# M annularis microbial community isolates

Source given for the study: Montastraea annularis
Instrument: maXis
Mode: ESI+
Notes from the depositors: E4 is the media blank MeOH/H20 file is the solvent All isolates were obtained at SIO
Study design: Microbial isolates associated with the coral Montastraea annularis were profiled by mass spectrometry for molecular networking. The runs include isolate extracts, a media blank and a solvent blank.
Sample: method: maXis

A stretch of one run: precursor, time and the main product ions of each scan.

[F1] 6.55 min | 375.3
133.0 | 17 / 147.1 | 16 / 260.9 | 16 / 262.0 | 22 / 265.0 | 17 / 291.3 | 15 / 291.4 | 20 / 304.9 | 18 / 314.9 | 18 / 319.9 | 16 / 320.9 | 23 / 329.9 | 15 / 331.2 | 16 / 334.0 | 18 / 334.9 | 18 / 336.9 | 30 / 339.5 | 20 / 346.9 | 24 / 351.9 | 15 / 353.3 | 21 / 355.9 | 15 / 355.9 | 15 / 356.9 | 23 / 358.4 | 20 / 369.2 | 16 / 375.3 | 100 / 375.3 | 16 / 375.3 | 22

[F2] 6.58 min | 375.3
192.9 | 20 / 216.0 | 21 / 236.9 | 22 / 256.9 | 27 / 270.9 | 25 / 282.9 | 32 / 283.9 | 28 / 290.9 | 21 / 293.4 | 18 / 293.9 | 18 / 305.5 | 23 / 308.9 | 19 / 311.3 | 18 / 316.9 | 19 / 320.7 | 19 / 336.9 | 22 / 336.9 | 18 / 342.9 | 24 / 343.8 | 25 / 344.1 | 19 / 348.9 | 25 / 350.9 | 23 / 352.9 | 19 / 354.9 | 51 / 360.9 | 19 / 372.9 | 22 / 373.2 | 24 / 375.2 | 100

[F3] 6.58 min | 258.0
105.9 | 25 / 112.1 | 25 / 132.9 | 23 / 179.9 | 29 / 191.0 | 39 / 198.9 | 56 / 198.9 | 42 / 202.9 | 24 / 212.4 | 29 / 212.9 | 27 / 214.1 | 28 / 214.9 | 24 / 216.9 | 76 / 217.1 | 28 / 217.9 | 36 / 218.9 | 29 / 223.9 | 29 / 227.1 | 40 / 232.9 | 24 / 234.9 | 100 / 236.0 | 23 / 240.1 | 29 / 247.1 | 31 / 248.9 | 23 / 253.0 | 32 / 256.2 | 25 / 256.3 | 25 / 258.0 | 36

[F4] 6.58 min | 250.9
100.7 | 25 / 105.6 | 28 / 134.9 | 28 / 158.9 | 26 / 168.9 | 25 / 170.1 | 23 / 173.9 | 54 / 174.9 | 24 / 175.6 | 24 / 182.9 | 42 / 185.9 | 29 / 187.9 | 23 / 190.0 | 34 / 191.9 | 41 / 192.1 | 30 / 193.9 | 30 / 195.9 | 30 / 196.9 | 31 / 198.9 | 50 / 201.9 | 27 / 203.9 | 34 / 205.9 | 41 / 212.9 | 34 / 230.9 | 31 / 234.9 | 100 / 238.9 | 27 / 247.1 | 28 / 249.1 | 25

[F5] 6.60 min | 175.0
99.0 | 17 / 107.0 | 9 / 117.0 | 24 / 137.0 | 7 / 138.9 | 23 / 139.0 | 47 / 139.0 | 22 / 141.5 | 10 / 147.0 | 33 / 155.5 | 31 / 156.7 | 29 / 157.0 | 100 / 158.0 | 28 / 159.0 | 28 / 159.8 | 6 / 172.0 | 23 / 173.0 | 32 / 175.0 | 77

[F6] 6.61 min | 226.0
98.7 | 26 / 101.9 | 20 / 105.0 | 19 / 107.0 | 22 / 121.0 | 17 / 123.0 | 22 / 133.0 | 19 / 134.6 | 22 / 138.0 | 20 / 139.0 | 27 / 142.0 | 23 / 143.0 | 18 / 151.9 | 27 / 163.9 | 20 / 164.0 | 24 / 167.0 | 36 / 170.1 | 21 / 178.4 | 24 / 178.9 | 27 / 180.0 | 24 / 182.9 | 19 / 182.9 | 24 / 183.9 | 27 / 185.0 | 100 / 193.9 | 24 / 194.9 | 19 / 201.0 | 21 / 208.0 | 24

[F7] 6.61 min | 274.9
153.0 | 22 / 162.9 | 24 / 192.9 | 24 / 195.9 | 22 / 196.9 | 25 / 198.9 | 47 / 201.9 | 22 / 212.9 | 26 / 213.0 | 22 / 214.9 | 35 / 216.9 | 45 / 217.0 | 21 / 217.9 | 23 / 222.9 | 22 / 223.1 | 23 / 230.9 | 23 / 235.0 | 100 / 236.0 | 22 / 240.0 | 30 / 243.4 | 23 / 250.9 | 21 / 252.0 | 23 / 253.0 | 26 / 254.6 | 29 / 262.5 | 25 / 262.9 | 25 / 269.9 | 43 / 271.9 | 24

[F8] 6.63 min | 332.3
186.9 | 18 / 214.1 | 21 / 236.3 | 26 / 240.3 | 21 / 241.1 | 29 / 245.9 | 21 / 249.9 | 19 / 252.9 | 19 / 254.9 | 28 / 259.4 | 26 / 268.9 | 22 / 268.9 | 16 / 269.9 | 24 / 273.1 | 22 / 276.9 | 20 / 283.9 | 18 / 286.9 | 17 / 290.9 | 21 / 291.9 | 19 / 293.2 | 32 / 294.9 | 24 / 296.9 | 20 / 299.9 | 24 / 301.2 | 19 / 309.4 | 22 / 312.9 | 20 / 323.9 | 29 / 332.3 | 100

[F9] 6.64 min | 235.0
106.9 | 37 / 120.6 | 36 / 121.9 | 33 / 133.1 | 37 / 156.9 | 35 / 167.7 | 39 / 168.9 | 33 / 171.0 | 33 / 173.9 | 35 / 176.5 | 41 / 182.6 | 36 / 183.9 | 38 / 191.9 | 39 / 198.9 | 36 / 200.9 | 89 / 201.5 | 33 / 203.5 | 40 / 205.4 | 35 / 213.9 | 59 / 214.9 | 72 / 216.9 | 59 / 219.1 | 34 / 222.9 | 41 / 223.2 | 34 / 223.5 | 34 / 232.0 | 35 / 232.9 | 65 / 235.0 | 100

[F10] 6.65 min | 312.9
200.1 | 51 / 213.2 | 59 / 222.0 | 48 / 232.9 | 42 / 234.4 | 55 / 242.9 | 51 / 258.9 | 49 / 263.9 | 54 / 267.9 | 54 / 268.4 | 44 / 269.9 | 45 / 274.9 | 44 / 275.9 | 42 / 276.9 | 59 / 277.9 | 46 / 281.0 | 44 / 281.9 | 43 / 283.1 | 41 / 290.8 | 53 / 291.6 | 50 / 292.9 | 49 / 294.9 | 100 / 295.2 | 52 / 298.9 | 45 / 300.9 | 42 / 311.3 | 44 / 312.9 | 41 / 313.3 | 48

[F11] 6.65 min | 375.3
143.9 | 44 / 167.6 | 41 / 239.9 | 39 / 241.9 | 50 / 256.2 | 55 / 270.4 | 47 / 272.9 | 54 / 279.9 | 58 / 286.9 | 38 / 296.9 | 44 / 311.9 | 90 / 313.2 | 40 / 318.9 | 39 / 321.1 | 54 / 327.9 | 56 / 329.9 | 45 / 330.9 | 57 / 331.2 | 38 / 334.6 | 41 / 334.9 | 48 / 335.6 | 71 / 336.9 | 76 / 337.9 | 44 / 354.9 | 97 / 355.9 | 40 / 356.9 | 43 / 357.8 | 40 / 375.3 | 100

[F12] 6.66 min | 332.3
95.3 | 26 / 154.5 | 33 / 165.1 | 36 / 214.9 | 27 / 254.9 | 39 / 260.9 | 35 / 272.4 | 30 / 277.4 | 40 / 281.9 | 31 / 282.2 | 29 / 285.9 | 29 / 288.9 | 32 / 290.8 | 34 / 291.4 | 29 / 293.9 | 31 / 294.9 | 90 / 295.2 | 28 / 300.4 | 40 / 300.6 | 36 / 300.9 | 27 / 302.2 | 38 / 307.9 | 35 / 308.9 | 35 / 311.4 | 38 / 312.6 | 35 / 316.9 | 33 / 330.4 | 38 / 332.3 | 100

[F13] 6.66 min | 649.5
406.6 | 19 / 413.2 | 18 / 424.3 | 17 / 428.8 | 23 / 474.8 | 16 / 510.3 | 23 / 525.5 | 21 / 526.8 | 16 / 532.8 | 18 / 559.1 | 18 / 559.8 | 18 / 567.8 | 20 / 568.5 | 25 / 575.2 | 21 / 575.9 | 17 / 582.8 | 19 / 584.8 | 23 / 585.8 | 24 / 588.8 | 29 / 592.8 | 19 / 594.8 | 21 / 598.2 | 19 / 598.7 | 19 / 603.8 | 16 / 605.3 | 22 / 607.4 | 25 / 647.4 | 17 / 649.4 | 100

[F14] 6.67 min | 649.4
207.4 | 27 / 382.0 | 25 / 398.9 | 59 / 407.9 | 43 / 429.4 | 35 / 429.8 | 39 / 430.3 | 33 / 437.8 | 35 / 439.2 | 23 / 446.3 | 33 / 456.8 | 34 / 469.4 | 40 / 470.5 | 35 / 508.8 | 21 / 532.8 | 34 / 537.9 | 27 / 552.9 | 15 / 559.7 | 28 / 561.7 | 24 / 584.8 | 26 / 588.8 | 24 / 592.8 | 36 / 603.7 | 25 / 604.8 | 23 / 627.8 | 31 / 647.2 | 38 / 649.5 | 100 / 649.6 | 21

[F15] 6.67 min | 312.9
109.1 | 46 / 194.5 | 54 / 204.9 | 61 / 206.9 | 48 / 214.9 | 42 / 214.9 | 48 / 223.9 | 41 / 243.4 | 44 / 254.9 | 49 / 256.4 | 42 / 258.9 | 51 / 261.0 | 52 / 263.4 | 47 / 264.9 | 47 / 268.9 | 41 / 268.9 | 59 / 269.9 | 61 / 272.9 | 43 / 277.6 | 61 / 277.9 | 47 / 282.4 | 41 / 282.9 | 61 / 286.4 | 69 / 294.9 | 100 / 296.2 | 62 / 299.9 | 61 / 309.6 | 61 / 311.2 | 46

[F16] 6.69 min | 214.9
121.0 | 43 / 134.0 | 56 / 134.9 | 87 / 144.0 | 50 / 145.9 | 71 / 148.0 | 77 / 154.0 | 47 / 156.0 | 61 / 156.9 | 45 / 164.2 | 46 / 164.9 | 66 / 171.9 | 63 / 174.9 | 51 / 176.1 | 56 / 182.9 | 52 / 183.1 | 39 / 191.1 | 45 / 191.9 | 47 / 192.4 | 44 / 193.0 | 86 / 193.9 | 65 / 194.5 | 36 / 200.9 | 100 / 201.9 | 71 / 210.0 | 71 / 213.2 | 47 / 214.6 | 52 / 214.9 | 47

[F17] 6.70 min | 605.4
390.8 | 35 / 430.9 | 21 / 449.1 | 37 / 458.8 | 43 / 478.7 | 21 / 496.8 | 27 / 501.1 | 54 / 511.8 | 22 / 514.8 | 31 / 517.3 | 25 / 519.0 | 17 / 534.8 | 23 / 536.8 | 33 / 540.8 | 32 / 549.4 | 59 / 554.4 | 32 / 558.1 | 41 / 560.8 | 55 / 561.7 | 20 / 562.8 | 17 / 566.8 | 39 / 573.9 | 35 / 578.7 | 32 / 579.8 | 35 / 603.5 | 21 / 605.3 | 57 / 605.4 | 100 / 605.5 | 28

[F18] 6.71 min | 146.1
98.0 | 40 / 99.4 | 26 / 100.1 | 48 / 104.0 | 74 / 106.2 | 21 / 114.5 | 44 / 116.0 | 31 / 122.0 | 93 / 122.0 | 40 / 123.9 | 39 / 124.0 | 48 / 125.0 | 45 / 125.5 | 31 / 126.0 | 54 / 129.0 | 42 / 130.0 | 46 / 130.3 | 11 / 132.0 | 22 / 132.1 | 44 / 132.2 | 14 / 133.0 | 35 / 134.0 | 36 / 134.0 | 95 / 134.5 | 54 / 136.0 | 40 / 143.0 | 36 / 143.5 | 37 / 146.1 | 100

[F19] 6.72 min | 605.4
116.5 | 34 / 197.0 | 29 / 293.2 | 28 / 306.3 | 22 / 310.1 | 29 / 342.8 | 32 / 365.0 | 33 / 388.2 | 19 / 450.3 | 25 / 450.3 | 34 / 460.3 | 24 / 475.5 | 23 / 486.1 | 36 / 506.7 | 33 / 512.8 | 33 / 514.9 | 24 / 518.8 | 43 / 529.9 | 40 / 540.8 | 30 / 545.1 | 25 / 545.8 | 28 / 549.2 | 24 / 551.3 | 34 / 566.8 | 26 / 572.8 | 28 / 584.8 | 21 / 605.1 | 23 / 605.4 | 100

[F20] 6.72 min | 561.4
102.0 | 15 / 122.0 | 11 / 230.9 | 10 / 345.2 | 17 / 405.8 | 18 / 454.8 | 17 / 456.8 | 14 / 462.9 | 13 / 464.3 | 23 / 468.8 | 31 / 473.0 | 18 / 484.4 | 12 / 484.6 | 10 / 488.8 | 12 / 492.8 | 15 / 500.8 | 19 / 504.8 | 12 / 509.8 | 13 / 512.9 | 12 / 514.2 | 14 / 517.0 | 23 / 518.8 | 15 / 521.8 | 12 / 550.8 | 21 / 554.9 | 12 / 561.3 | 15 / 561.4 | 100 / 561.5 | 14

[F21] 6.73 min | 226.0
105.0 | 32 / 108.2 | 31 / 138.0 | 40 / 144.0 | 33 / 157.0 | 44 / 158.4 | 38 / 160.4 | 43 / 164.9 | 36 / 167.0 | 52 / 168.0 | 41 / 171.0 | 35 / 175.0 | 42 / 182.0 | 33 / 182.9 | 34 / 184.0 | 36 / 185.0 | 100 / 185.9 | 41 / 191.9 | 31 / 192.9 | 39 / 201.0 | 31 / 202.0 | 34 / 203.0 | 39 / 203.0 | 47 / 203.1 | 34 / 208.0 | 60 / 214.1 | 41 / 217.9 | 35 / 221.6 | 33

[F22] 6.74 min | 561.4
229.2 | 25 / 265.1 | 20 / 323.9 | 16 / 357.9 | 19 / 368.9 | 28 / 389.0 | 21 / 392.8 | 21 / 412.1 | 21 / 428.8 | 19 / 430.3 | 26 / 444.8 | 16 / 448.8 | 18 / 461.8 | 27 / 475.9 | 20 / 478.8 | 22 / 488.8 | 17 / 499.8 | 21 / 500.8 | 17 / 513.8 | 17 / 516.1 | 26 / 517.8 | 13 / 524.8 | 18 / 532.2 | 13 / 541.4 | 23 / 541.8 | 28 / 558.8 | 20 / 561.3 | 18 / 561.4 | 100

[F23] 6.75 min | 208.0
105.0 | 24 / 109.1 | 34 / 121.0 | 28 / 122.4 | 26 / 126.0 | 36 / 139.0 | 44 / 152.1 | 37 / 157.0 | 34 / 158.4 | 41 / 162.0 | 28 / 162.5 | 32 / 175.0 | 32 / 176.0 | 39 / 176.1 | 32 / 176.5 | 34 / 178.1 | 30 / 184.0 | 25 / 185.0 | 100 / 185.4 | 26 / 187.0 | 30 / 187.5 | 31 / 191.0 | 32 / 192.4 | 32 / 192.8 | 30 / 193.0 | 30 / 195.9 | 28 / 198.9 | 37 / 208.1 | 27

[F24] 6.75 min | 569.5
109.9 | 31 / 305.0 | 34 / 316.2 | 35 / 321.8 | 34 / 333.3 | 37 / 392.8 | 42 / 409.0 | 41 / 411.8 | 40 / 414.8 | 34 / 421.8 | 33 / 438.8 | 35 / 464.1 | 42 / 472.8 | 30 / 476.8 | 33 / 493.2 | 43 / 494.9 | 33 / 497.8 | 31 / 506.7 | 44 / 508.3 | 41 / 510.8 | 45 / 522.4 | 47 / 525.1 | 32 / 549.5 | 30 / 554.8 | 30 / 567.3 | 43 / 569.3 | 57 / 569.5 | 100 / 569.5 | 38

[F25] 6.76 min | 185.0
98.0 | 51 / 115.0 | 51 / 116.0 | 47 / 117.0 | 55 / 117.9 | 33 / 123.0 | 53 / 127.0 | 35 / 129.0 | 33 / 131.5 | 41 / 134.0 | 58 / 138.9 | 35 / 140.0 | 43 / 140.9 | 32 / 141.9 | 33 / 142.0 | 43 / 143.0 | 35 / 143.9 | 39 / 144.0 | 56 / 145.0 | 49 / 157.0 | 41 / 162.0 | 49 / 162.9 | 46 / 164.0 | 100 / 167.0 | 43 / 171.1 | 35 / 174.0 | 55 / 176.9 | 39 / 185.0 | 86

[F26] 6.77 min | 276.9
110.5 | 33 / 111.3 | 32 / 133.1 | 31 / 153.0 | 27 / 159.1 | 26 / 167.9 | 27 / 172.9 | 25 / 180.9 | 27 / 191.3 | 32 / 198.9 | 87 / 199.0 | 34 / 199.9 | 26 / 206.5 | 27 / 216.9 | 63 / 225.9 | 31 / 229.1 | 26 / 233.9 | 26 / 234.9 | 35 / 235.0 | 100 / 235.9 | 37 / 236.9 | 35 / 237.6 | 30 / 245.1 | 30 / 249.5 | 26 / 253.0 | 50 / 254.0 | 30 / 258.0 | 63 / 262.9 | 32

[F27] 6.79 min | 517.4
151.1 | 22 / 227.1 | 20 / 276.9 | 21 / 315.0 | 21 / 349.0 | 22 / 371.4 | 20 / 381.2 | 14 / 404.9 | 26 / 407.9 | 14 / 409.8 | 16 / 414.8 | 19 / 422.8 | 16 / 433.2 | 14 / 446.9 | 15 / 447.9 | 15 / 459.2 | 15 / 459.8 | 15 / 461.0 | 15 / 461.2 | 17 / 474.9 | 15 / 479.2 | 15 / 479.3 | 17 / 479.9 | 19 / 492.8 | 20 / 493.8 | 17 / 498.5 | 23 / 517.2 | 20 / 517.4 | 100

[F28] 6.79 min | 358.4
97.1 | 43 / 181.1 | 42 / 187.0 | 33 / 213.1 | 43 / 232.9 | 37 / 236.9 | 40 / 274.9 | 33 / 275.9 | 38 / 278.0 | 34 / 290.4 | 45 / 297.9 | 39 / 299.9 | 46 / 301.5 | 33 / 304.8 | 46 / 306.9 | 48 / 307.9 | 40 / 317.9 | 40 / 320.9 | 38 / 326.4 | 34 / 326.9 | 37 / 329.9 | 41 / 331.2 | 37 / 336.6 | 40 / 338.9 | 34 / 340.4 | 34 / 350.9 | 41 / 358.0 | 42 / 358.4 | 100

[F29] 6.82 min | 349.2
126.1 | 6 / 254.9 | 6 / 262.6 | 9 / 272.9 | 7 / 281.4 | 5 / 287.4 | 8 / 288.9 | 7 / 289.2 | 7 / 294.9 | 7 / 297.9 | 6 / 300.9 | 6 / 302.9 | 14 / 303.8 | 5 / 306.1 | 7 / 306.2 | 8 / 308.0 | 10 / 314.2 | 9 / 314.4 | 7 / 320.5 | 6 / 325.9 | 7 / 328.4 | 6 / 329.9 | 8 / 334.9 | 6 / 338.9 | 7 / 343.9 | 7 / 349.2 | 9 / 349.2 | 6 / 349.2 | 100

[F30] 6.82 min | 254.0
134.0 | 33 / 137.0 | 32 / 170.9 | 40 / 176.9 | 31 / 177.4 | 32 / 181.9 | 34 / 182.9 | 32 / 193.1 | 31 / 198.9 | 35 / 201.4 | 36 / 203.9 | 33 / 208.4 | 34 / 208.9 | 31 / 210.9 | 33 / 212.9 | 31 / 213.9 | 38 / 216.9 | 48 / 218.9 | 31 / 220.0 | 48 / 222.9 | 32 / 229.1 | 32 / 230.9 | 63 / 231.4 | 39 / 232.9 | 48 / 235.0 | 100 / 236.0 | 50 / 238.2 | 34 / 239.9 | 38

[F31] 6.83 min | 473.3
175.0 | 32 / 175.1 | 39 / 220.9 | 38 / 285.2 | 42 / 293.4 | 43 / 294.9 | 31 / 300.0 | 48 / 323.9 | 35 / 329.0 | 46 / 334.8 | 34 / 340.9 | 43 / 345.2 | 34 / 369.2 | 39 / 374.8 | 36 / 383.2 | 31 / 386.9 | 38 / 394.8 | 38 / 407.8 | 40 / 410.8 | 39 / 411.3 | 35 / 412.8 | 30 / 428.3 | 36 / 430.9 | 34 / 431.2 | 30 / 448.9 | 39 / 471.3 | 30 / 473.3 | 100 / 473.4 | 38

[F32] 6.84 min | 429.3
105.1 | 21 / 154.9 | 22 / 215.9 | 32 / 229.1 | 25 / 263.1 | 20 / 282.9 | 21 / 292.5 | 22 / 301.9 | 26 / 331.2 | 21 / 334.8 | 21 / 336.9 | 22 / 336.9 | 20 / 338.9 | 19 / 344.2 | 22 / 348.9 | 25 / 348.9 | 19 / 356.8 | 25 / 359.9 | 35 / 360.3 | 19 / 362.4 | 22 / 362.9 | 19 / 380.9 | 18 / 395.3 | 31 / 398.8 | 22 / 408.2 | 26 / 421.5 | 28 / 426.2 | 20 / 429.3 | 100

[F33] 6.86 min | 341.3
158.1 | 41 / 230.9 | 30 / 252.9 | 37 / 255.4 | 49 / 255.9 | 32 / 256.9 | 39 / 261.9 | 31 / 267.4 | 39 / 273.9 | 52 / 274.6 | 43 / 282.4 | 50 / 288.9 | 35 / 291.4 | 43 / 299.9 | 47 / 300.1 | 40 / 300.9 | 50 / 303.9 | 37 / 306.9 | 56 / 313.2 | 31 / 316.0 | 31 / 318.9 | 41 / 323.9 | 42 / 327.2 | 35 / 329.9 | 38 / 331.2 | 38 / 339.2 | 42 / 339.2 | 33 / 341.3 | 100

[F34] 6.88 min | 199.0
107.8 | 20 / 117.0 | 23 / 119.0 | 28 / 121.0 | 24 / 123.0 | 24 / 129.0 | 22 / 136.9 | 27 / 139.0 | 21 / 157.0 | 35 / 157.7 | 22 / 158.0 | 21 / 158.0 | 81 / 159.0 | 23 / 160.5 | 25 / 170.0 | 25 / 171.0 | 22 / 173.5 | 22 / 174.0 | 27 / 175.0 | 100 / 176.0 | 21 / 176.1 | 28 / 176.1 | 26 / 180.0 | 41 / 182.0 | 23 / 185.5 | 28 / 192.0 | 21 / 194.9 | 31 / 197.0 | 22

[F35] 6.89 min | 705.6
115.1 | 38 / 159.1 | 54 / 205.1 | 37 / 228.1 | 66 / 313.2 | 34 / 366.4 | 52 / 377.9 | 36 / 387.3 | 36 / 394.3 | 39 / 405.3 | 34 / 406.3 | 32 / 499.1 | 38 / 530.2 | 41 / 550.8 | 36 / 552.5 | 41 / 558.0 | 37 / 569.8 | 41 / 570.3 | 41 / 578.8 | 45 / 580.8 | 34 / 596.8 | 34 / 628.8 | 36 / 637.7 | 74 / 652.7 | 32 / 684.1 | 35 / 703.5 | 49 / 705.6 | 100 / 705.9 | 41

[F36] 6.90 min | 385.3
145.8 | 16 / 169.1 | 15 / 209.8 | 20 / 216.9 | 14 / 235.1 | 21 / 247.9 | 17 / 250.9 | 18 / 252.4 | 20 / 260.9 | 14 / 274.4 | 23 / 291.4 | 19 / 297.2 | 14 / 301.1 | 20 / 302.2 | 22 / 310.9 | 18 / 314.4 | 18 / 327.9 | 18 / 328.2 | 15 / 328.4 | 17 / 328.9 | 15 / 329.9 | 15 / 335.9 | 19 / 346.9 | 20 / 348.4 | 17 / 354.4 | 17 / 356.9 | 21 / 385.2 | 14 / 385.3 | 100

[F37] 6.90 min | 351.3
165.4 | 30 / 223.9 | 42 / 232.9 | 29 / 239.9 | 27 / 261.1 | 29 / 271.0 | 27 / 272.9 | 39 / 283.9 | 33 / 283.9 | 32 / 284.9 | 31 / 286.9 | 30 / 288.1 | 31 / 291.0 | 32 / 299.9 | 39 / 300.9 | 29 / 301.9 | 39 / 302.9 | 35 / 308.9 | 33 / 310.4 | 38 / 320.9 | 61 / 321.4 | 31 / 329.9 | 26 / 330.4 | 25 / 331.3 | 31 / 343.9 | 38 / 347.9 | 27 / 349.2 | 26 / 351.3 | 100

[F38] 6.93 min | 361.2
226.9 | 19 / 239.9 | 15 / 261.9 | 19 / 264.9 | 19 / 272.4 | 16 / 274.0 | 15 / 276.2 | 17 / 291.4 | 30 / 293.9 | 20 / 299.9 | 16 / 300.4 | 18 / 302.9 | 19 / 308.1 | 15 / 308.9 | 18 / 310.5 | 19 / 311.1 | 16 / 311.9 | 15 / 316.6 | 15 / 318.9 | 15 / 321.9 | 16 / 327.9 | 20 / 330.4 | 16 / 335.4 | 18 / 339.4 | 21 / 340.0 | 18 / 340.9 | 23 / 361.2 | 100 / 361.3 | 16

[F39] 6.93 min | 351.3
230.9 | 36 / 264.9 | 31 / 268.9 | 44 / 274.9 | 23 / 282.9 | 27 / 285.2 | 35 / 291.4 | 48 / 291.9 | 23 / 292.9 | 24 / 296.9 | 27 / 299.9 | 75 / 301.2 | 30 / 303.4 | 39 / 305.0 | 27 / 311.9 | 34 / 312.4 | 34 / 320.9 | 30 / 321.9 | 34 / 322.9 | 30 / 329.9 | 38 / 330.4 | 24 / 331.6 | 27 / 331.9 | 26 / 334.2 | 24 / 334.9 | 25 / 339.4 | 39 / 349.2 | 39 / 351.3 | 100

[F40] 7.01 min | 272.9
107.5 | 32 / 141.0 | 37 / 157.0 | 35 / 158.9 | 48 / 161.2 | 47 / 182.9 | 38 / 185.1 | 50 / 190.9 | 31 / 197.1 | 36 / 198.9 | 38 / 211.9 | 42 / 214.9 | 66 / 216.9 | 83 / 219.9 | 31 / 224.9 | 32 / 229.9 | 36 / 235.0 | 100 / 251.9 | 62 / 253.0 | 34 / 254.9 | 31 / 256.4 | 39 / 258.0 | 70 / 262.5 | 43 / 263.1 | 44 / 269.9 | 47 / 270.9 | 31 / 271.0 | 31 / 271.0 | 37

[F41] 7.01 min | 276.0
134.9 | 22 / 140.9 | 25 / 154.5 | 24 / 158.9 | 26 / 159.9 | 26 / 162.9 | 24 / 172.0 | 25 / 180.9 | 42 / 191.9 | 22 / 198.9 | 90 / 212.9 | 29 / 213.9 | 32 / 214.9 | 23 / 216.9 | 61 / 217.0 | 41 / 222.0 | 24 / 231.4 | 27 / 231.6 | 32 / 232.0 | 27 / 234.9 | 28 / 235.0 | 100 / 250.9 | 24 / 253.0 | 27 / 254.1 | 24 / 255.1 | 23 / 258.0 | 26 / 269.9 | 30 / 273.9 | 24

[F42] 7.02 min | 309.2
109.1 | 31 / 149.0 | 21 / 165.1 | 24 / 178.9 | 19 / 216.4 | 30 / 217.0 | 26 / 220.1 | 28 / 221.9 | 24 / 227.8 | 23 / 247.6 | 33 / 248.9 | 25 / 250.9 | 20 / 254.9 | 29 / 255.8 | 21 / 259.9 | 30 / 265.0 | 33 / 267.2 | 21 / 269.9 | 28 / 270.9 | 20 / 277.1 | 21 / 283.9 | 32 / 286.9 | 21 / 287.9 | 23 / 290.9 | 28 / 291.4 | 20 / 307.2 | 21 / 307.2 | 21 / 309.2 | 100

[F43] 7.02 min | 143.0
98.0 | 36 / 102.0 | 35 / 107.0 | 43 / 111.0 | 43 / 116.0 | 41 / 122.0 | 38 / 132.0 | 53 / 141.0 | 100

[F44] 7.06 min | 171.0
106.1 | 37 / 116.0 | 38 / 116.9 | 50 / 130.0 | 18 / 130.0 | 69 / 130.7 | 5 / 131.0 | 30 / 132.0 | 38 / 134.9 | 100 / 135.0 | 53 / 135.9 | 20 / 135.9 | 12 / 143.0 | 37 / 146.0 | 52 / 148.0 | 51 / 149.5 | 32 / 150.5 | 50 / 153.0 | 47 / 153.9 | 42 / 160.0 | 33 / 164.8 | 33

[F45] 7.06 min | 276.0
125.6 | 20 / 131.1 | 25 / 134.9 | 30 / 194.0 | 19 / 198.9 | 28 / 199.0 | 22 / 201.9 | 22 / 203.9 | 21 / 212.9 | 21 / 214.9 | 52 / 216.9 | 22 / 217.2 | 22 / 221.2 | 19 / 224.9 | 19 / 228.4 | 21 / 232.9 | 25 / 235.0 | 100 / 235.9 | 22 / 237.4 | 20 / 237.9 | 26 / 239.9 | 55 / 251.4 | 19 / 251.9 | 19 / 253.0 | 35 / 258.0 | 27 / 262.4 | 22 / 274.2 | 22 / 276.0 | 24

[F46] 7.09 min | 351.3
121.0 | 19 / 194.9 | 18 / 213.5 | 13 / 249.0 | 14 / 255.4 | 14 / 260.0 | 13 / 273.0 | 12 / 284.9 | 19 / 288.9 | 14 / 298.9 | 17 / 299.9 | 17 / 306.9 | 15 / 308.9 | 23 / 311.6 | 21 / 312.9 | 22 / 315.6 | 12 / 316.9 | 15 / 317.6 | 23 / 319.7 | 13 / 322.4 | 12 / 329.9 | 19 / 331.3 | 17 / 332.9 | 16 / 344.0 | 20 / 349.1 | 21 / 349.2 | 100 / 351.2 | 15 / 351.2 | 31

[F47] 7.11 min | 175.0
103.0 | 16 / 107.0 | 15 / 108.1 | 24 / 111.1 | 26 / 113.9 | 21 / 116.9 | 13 / 117.0 | 25 / 130.5 | 26 / 134.9 | 20 / 135.9 | 26 / 136.9 | 18 / 139.0 | 46 / 143.0 | 24 / 144.0 | 21 / 144.1 | 16 / 148.0 | 15 / 151.0 | 27 / 153.0 | 18 / 154.0 | 21 / 154.5 | 16 / 155.0 | 15 / 157.0 | 48 / 158.0 | 20 / 158.0 | 21 / 173.0 | 26 / 173.1 | 23 / 175.0 | 100 / 175.0 | 51

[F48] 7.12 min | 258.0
125.1 | 45 / 140.7 | 37 / 156.9 | 43 / 158.9 | 37 / 165.0 | 44 / 172.9 | 38 / 182.1 | 54 / 182.9 | 50 / 183.9 | 33 / 185.8 | 38 / 194.4 | 56 / 198.9 | 76 / 199.9 | 29 / 212.9 | 37 / 214.9 | 51 / 216.9 | 49 / 218.9 | 47 / 219.9 | 50 / 231.0 | 55 / 234.9 | 100 / 235.9 | 45 / 236.6 | 47 / 250.9 | 35 / 252.0 | 53 / 253.0 | 54 / 253.9 | 31 / 256.3 | 29 / 258.0 | 36

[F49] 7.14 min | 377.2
112.3 | 17 / 151.1 | 15 / 193.0 | 14 / 219.9 | 16 / 221.1 | 23 / 256.9 | 18 / 271.2 | 19 / 280.7 | 24 / 285.4 | 21 / 287.0 | 20 / 290.9 | 14 / 306.9 | 14 / 309.9 | 18 / 311.9 | 26 / 319.2 | 14 / 326.4 | 16 / 329.9 | 20 / 331.6 | 24 / 334.9 | 38 / 345.3 | 22 / 349.9 | 17 / 351.9 | 19 / 353.0 | 17 / 354.9 | 14 / 355.6 | 19 / 365.9 | 16 / 374.9 | 17 / 377.2 | 100

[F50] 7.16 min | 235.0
95.1 | 35 / 143.0 | 38 / 153.6 | 55 / 164.9 | 83 / 168.9 | 44 / 185.0 | 40 / 186.9 | 44 / 189.9 | 44 / 194.1 | 37 / 197.7 | 42 / 199.4 | 57 / 203.5 | 44 / 203.9 | 35 / 205.9 | 57 / 209.1 | 38 / 209.9 | 39 / 210.4 | 41 / 212.4 | 55 / 213.9 | 63 / 213.9 | 36 / 214.9 | 46 / 216.1 | 35 / 217.1 | 45 / 222.9 | 49 / 223.9 | 50 / 230.9 | 45 / 232.0 | 44 / 234.9 | 100

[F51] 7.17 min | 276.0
126.6 | 17 / 140.9 | 18 / 145.9 | 19 / 153.7 | 18 / 162.9 | 17 / 163.2 | 16 / 186.9 | 19 / 195.9 | 17 / 198.9 | 41 / 200.4 | 19 / 212.9 | 16 / 213.9 | 28 / 214.9 | 18 / 216.9 | 40 / 222.0 | 16 / 230.4 | 19 / 230.9 | 31 / 235.0 | 100 / 236.0 | 24 / 236.9 | 18 / 243.4 | 17 / 249.5 | 20 / 253.0 | 18 / 255.0 | 19 / 256.5 | 20 / 258.0 | 22 / 260.2 | 19 / 261.9 | 21
